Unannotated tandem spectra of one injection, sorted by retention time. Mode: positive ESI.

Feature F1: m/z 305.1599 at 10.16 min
mz,intensity
113.059,5
219.046,5
243.287,9
275.094,6
303.148,15
303.304,7
305.158,100

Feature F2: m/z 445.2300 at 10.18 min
mz,intensity
180.107,27
220.121,25
234.255,21
325.842,20
357.308,30
399.233,69
400.241,21
443.013,29
443.213,26
443.253,31
443.327,100
443.394,19

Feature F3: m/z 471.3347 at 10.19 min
mz,intensity
87.045,4
107.085,4
115.955,5
167.071,5
170.087,4
309.999,4
383.234,7
427.268,4
450.996,3
468.427,8
468.526,4
469.174,5
469.376,3
471.329,100

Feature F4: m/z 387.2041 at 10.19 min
mz,intensity
133.104,7
151.072,5
177.152,6
194.049,6
299.963,6
333.113,5
341.194,19
371.229,12
385.225,17
385.256,30
387.199,100

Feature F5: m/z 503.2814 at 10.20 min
mz,intensity
117.087,3
123.079,3
175.136,4
236.070,6
251.979,3
399.136,4
399.227,8
400.238,8
411.299,6
437.183,7
437.237,4
441.024,3
457.272,11
458.289,4
459.286,3
475.298,4
500.434,4
501.194,3
501.341,6
501.377,11
503.285,100

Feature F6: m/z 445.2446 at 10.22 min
mz,intensity
159.071,6
205.198,3
253.139,4
281.187,5
317.008,3
342.195,4
386.135,5
399.234,15
408.231,6
429.087,3
443.293,9
443.331,16
445.243,100

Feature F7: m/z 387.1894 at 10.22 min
mz,intensity
285.816,6
341.184,6
372.200,10
385.254,100
385.289,34

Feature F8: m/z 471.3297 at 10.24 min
mz,intensity
85.098,6
150.135,5
192.185,3
243.123,3
339.222,4
406.990,4
438.248,5
451.375,3
468.421,3
468.541,4
469.197,3
471.328,100

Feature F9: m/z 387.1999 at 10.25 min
mz,intensity
120.986,6
284.163,7
299.230,4
320.000,5
340.967,4
341.187,12
385.183,3
385.215,4
385.256,25
385.351,4
387.196,100

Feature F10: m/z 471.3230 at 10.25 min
mz,intensity
98.984,6
117.090,6
367.765,4
406.789,5
407.006,4
411.229,8
421.286,4
423.992,4
463.963,5
468.272,3
468.335,5
468.381,5
469.237,4
469.327,5
471.327,100

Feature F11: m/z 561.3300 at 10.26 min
mz,intensity
90.975,5
124.087,10
140.044,5
149.135,5
185.132,5
282.274,5
284.295,5
330.845,5
359.252,5
363.850,5
375.315,7
426.103,5
442.249,5
457.277,10
495.292,6
502.890,5
515.319,16
517.339,5
543.482,5
559.384,100
559.520,37
561.327,90

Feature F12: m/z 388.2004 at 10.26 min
mz,intensity
89.058,23
198.085,22
240.152,16
284.155,24
295.169,18
303.252,13
315.132,20
327.270,29
341.190,30
343.190,26
386.257,34
388.204,100

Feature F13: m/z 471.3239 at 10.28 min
mz,intensity
84.081,72
85.100,44
133.083,79
138.064,62
146.011,41
201.045,95
278.201,72
283.260,64
304.149,77
304.983,59
349.199,49
355.152,95
383.221,49
389.997,56
423.316,44
468.979,74
469.244,100
469.350,69

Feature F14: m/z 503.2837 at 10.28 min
mz,intensity
81.014,5
135.002,6
198.012,4
210.037,3
277.188,5
278.097,3
311.135,4
324.367,4
338.105,4
369.279,5
399.239,4
443.049,3
446.987,4
457.267,8
458.208,3
469.179,3
485.483,4
501.285,3
501.331,10
501.380,5
501.476,3
503.285,100

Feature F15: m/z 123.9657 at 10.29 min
mz,intensity
97.059,23
109.073,24
123.966,100

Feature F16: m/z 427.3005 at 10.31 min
mz,intensity
107.085,5
165.091,4
219.097,5
221.145,6
233.153,4
235.246,5
301.169,4
423.962,3
425.013,3
425.221,5
425.260,5
427.302,100

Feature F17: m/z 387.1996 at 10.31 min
mz,intensity
266.215,6
320.876,4
341.194,17
342.204,7
357.206,10
371.220,5
385.255,27
385.305,19
387.200,100

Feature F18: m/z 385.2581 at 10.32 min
mz,intensity
87.048,44
89.056,14
90.975,14
192.182,13
204.090,14
325.196,23
338.330,12
341.185,32
345.043,14
346.959,9
383.156,13
383.196,16
383.277,45
385.256,100

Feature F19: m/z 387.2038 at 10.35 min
mz,intensity
119.086,6
149.129,6
283.158,4
299.003,6
324.320,5
341.129,5
341.195,15
342.170,9
364.397,5
385.174,5
385.261,39
385.293,16
387.201,100

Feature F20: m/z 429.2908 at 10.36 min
mz,intensity
90.977,7
156.987,3
165.087,8
229.105,3
415.218,4
426.762,7
427.242,3
427.299,100

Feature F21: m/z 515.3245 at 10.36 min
mz,intensity
98.985,100
119.084,58
161.132,42
174.955,32
210.085,43
236.058,45
287.092,40
297.144,55
373.047,36
407.344,36
435.362,55
451.213,51
469.299,75
469.335,87
473.017,32
479.322,55
512.376,42
512.924,38
513.231,49
513.332,62
513.457,60
513.496,83

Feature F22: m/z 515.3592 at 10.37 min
mz,intensity
140.078,4
179.087,5
190.900,4
239.803,5
298.858,7
458.328,5
458.357,4
460.972,4
465.256,4
469.303,9
471.784,5
496.399,4
512.499,8
513.410,4
513.508,5
515.354,100

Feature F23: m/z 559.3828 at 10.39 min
mz,intensity
87.043,15
99.080,5
117.089,7
124.088,8
214.007,7
399.237,5
431.114,4
461.281,8
466.298,7
479.015,7
515.323,17
515.879,6
515.999,9
516.324,5
529.428,5
541.398,5
543.325,5
555.699,6
557.016,5
557.217,7
557.367,12
559.384,100

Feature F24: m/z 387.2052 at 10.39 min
mz,intensity
89.062,23
131.067,23
203.023,22
283.039,18
296.343,23
340.991,27
341.191,70
384.290,20
384.978,32
385.230,51
385.259,100
385.299,46

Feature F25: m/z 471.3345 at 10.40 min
mz,intensity
87.041,4
135.115,3
199.094,4
300.960,3
309.090,4
323.211,3
327.123,3
335.208,3
423.334,3
424.327,3
424.712,3
429.003,5
452.406,4
468.314,3
468.360,3
468.428,5
469.328,7
471.328,100

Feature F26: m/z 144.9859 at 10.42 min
mz,intensity
103.950,2
119.970,4
121.965,100
123.966,10
131.959,11

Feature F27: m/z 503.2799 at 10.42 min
mz,intensity
123.121,4
147.082,4
167.065,4
209.915,5
217.008,4
341.164,6
357.182,4
363.380,3
438.227,7
443.284,4
457.272,12
458.269,9
459.347,4
463.393,5
501.342,25
503.280,100

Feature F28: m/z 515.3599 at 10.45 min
mz,intensity
84.044,12
85.105,10
98.983,7
161.122,7
163.052,6
257.259,5
267.005,6
283.255,8
300.983,5
341.300,4
427.259,9
449.331,7
468.886,9
469.286,5
469.871,7
475.280,5
512.410,5
512.502,6
513.361,11
513.408,5
513.504,5
515.354,100

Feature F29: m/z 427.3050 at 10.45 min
mz,intensity
89.060,8
171.139,7
255.188,9
277.063,4
279.035,6
353.139,8
360.984,9
410.334,4
425.143,6
425.192,5
427.306,100

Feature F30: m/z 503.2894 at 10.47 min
mz,intensity
80.948,4
115.961,6
145.080,4
166.099,4
217.873,3
257.198,7
283.251,5
334.998,4
369.135,4
399.241,5
451.322,5
457.281,21
458.274,10
463.809,4
473.334,4
475.296,4
501.089,4
501.323,8
501.380,4
503.284,100

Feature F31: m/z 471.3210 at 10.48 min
mz,intensity
101.058,74
105.068,82
133.084,82
141.164,100
162.996,74
216.921,94
271.109,59
404.010,71
428.990,50
451.346,85
455.256,62
468.412,88
468.993,77
469.200,82
469.306,65

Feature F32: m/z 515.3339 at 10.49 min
mz,intensity
99.113,58
112.856,100
117.067,77
131.064,58
231.082,63
242.281,56
256.265,44
327.198,49
327.827,40
411.274,84
419.072,70
434.978,79
446.978,53
449.997,49
469.308,65
470.310,56
476.399,63
497.402,44
512.228,47
512.384,53
512.505,37
513.512,81

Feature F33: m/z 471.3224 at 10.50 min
mz,intensity
81.069,8
214.136,7
219.177,4
381.800,4
406.327,5
409.178,4
431.142,5
448.964,4
451.329,4
468.332,5
468.547,5
469.319,4
469.353,3
471.329,100

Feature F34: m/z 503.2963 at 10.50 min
mz,intensity
165.084,52
172.981,33
191.177,48
223.098,33
307.171,38
318.102,29
374.934,29
437.977,38
457.278,100
458.279,34
495.819,33
501.253,38
501.382,86

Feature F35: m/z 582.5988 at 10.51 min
mz,intensity
151.068,8
185.080,9
215.019,7
219.090,9
219.133,11
249.108,8
281.295,14
282.279,94
283.282,32
284.269,8
299.303,33
412.993,10
413.975,7
504.482,10
519.523,8
522.527,11
537.535,100
538.541,25
539.549,7
567.448,7
579.945,10
580.384,10

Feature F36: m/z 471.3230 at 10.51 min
mz,intensity
163.142,7
260.980,8
309.984,5
423.159,8
425.328,7
453.117,7
468.421,10
469.287,6
471.328,100

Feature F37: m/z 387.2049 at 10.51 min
mz,intensity
87.039,4
166.122,3
269.176,3
287.152,3
296.192,3
321.925,3
339.356,3
341.187,11
342.211,3
355.219,3
371.216,3
381.788,3
383.191,3
384.995,3
385.140,4
385.257,18
387.200,100

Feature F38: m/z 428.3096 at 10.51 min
mz,intensity
119.085,27
333.090,26
428.305,100

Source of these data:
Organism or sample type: Homo sapiens
Mass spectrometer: maXis
Study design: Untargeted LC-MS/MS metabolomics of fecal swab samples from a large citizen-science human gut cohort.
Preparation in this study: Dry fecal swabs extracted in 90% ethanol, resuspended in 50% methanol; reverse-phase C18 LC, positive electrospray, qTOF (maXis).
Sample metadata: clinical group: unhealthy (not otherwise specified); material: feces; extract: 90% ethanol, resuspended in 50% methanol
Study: AmericanGut3K dataset
